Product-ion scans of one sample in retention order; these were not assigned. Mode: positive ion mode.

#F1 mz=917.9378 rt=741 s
strong (>30%): 226.951 495.572 503.243 552.277 579.257 607.254 639.280 640.291 645.275 885.551

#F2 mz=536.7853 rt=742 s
strong (>30%): 254.284 265.962 282.313 284.293 327.229 533.575 534.582
medium (5-30%): 258.112 341.360 494.513

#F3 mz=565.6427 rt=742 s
strong (>30%): 158.964 226.950 362.924
medium (5-30%): 282.313 294.937 430.913 492.553 562.398 562.591 563.337

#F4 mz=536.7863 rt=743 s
strong (>30%): 265.961 282.311 284.293 482.529 533.578 534.582
medium (5-30%): 254.288 283.317 340.352 535.232

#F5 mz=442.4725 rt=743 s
strong (>30%): 107.968 132.985 146.072 166.072 194.048 243.941 275.112 374.150 398.290 399.247

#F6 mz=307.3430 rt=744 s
strong (>30%): 305.158
weak (<5%): 58.924 62.046 106.954 163.127 175.147 188.059 239.166 294.194 305.109

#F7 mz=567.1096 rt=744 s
strong (>30%): 158.963 226.951 282.319 362.925 430.915 565.420
medium (5-30%): 294.942 295.944 498.920 565.353

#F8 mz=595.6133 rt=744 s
strong (>30%): 226.951 230.118 282.310 492.558 525.291 538.591 547.282 570.342 592.438 593.360

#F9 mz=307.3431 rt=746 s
strong (>30%): 305.156
weak (<5%): 150.025 169.000 191.104 231.126 233.221 269.073 304.288 305.317

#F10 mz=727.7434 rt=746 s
strong (>30%): 158.960 226.948 685.433 686.430
medium (5-30%): 150.128 243.962 258.157 282.316 307.222 420.898

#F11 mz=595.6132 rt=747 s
strong (>30%): 158.965 226.952 347.167 359.136 362.928 415.186 464.503 525.292 526.288 593.519

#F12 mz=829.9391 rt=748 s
strong (>30%): 226.951 573.408 574.415 575.408 730.563
medium (5-30%): 280.193 362.923 364.251 552.430 561.394

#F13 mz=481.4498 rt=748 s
strong (>30%): 158.965 441.296 442.294
medium (5-30%): 144.073 209.038 230.246 232.095 244.954 478.531 479.345

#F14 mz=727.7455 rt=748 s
strong (>30%): 226.949 685.433
medium (5-30%): 362.924 440.309 463.238 469.930 493.143 686.440 724.593 725.510

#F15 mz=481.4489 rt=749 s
strong (>30%): 107.968 125.135 226.959 264.286 268.296 357.881 411.913 441.301 442.305 479.254

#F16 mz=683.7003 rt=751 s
strong (>30%): 683.698
medium (5-30%): 159.025 227.040 306.250 363.066 431.088 466.725 525.034 613.572 681.643

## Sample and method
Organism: Cyanobacteria
Acquired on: maXis
Preparation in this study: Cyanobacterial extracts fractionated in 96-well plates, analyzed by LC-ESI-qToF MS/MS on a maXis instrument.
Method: LC-ESI-qToF MS/MS, maXis
Study: Cyanobacteria
Accession: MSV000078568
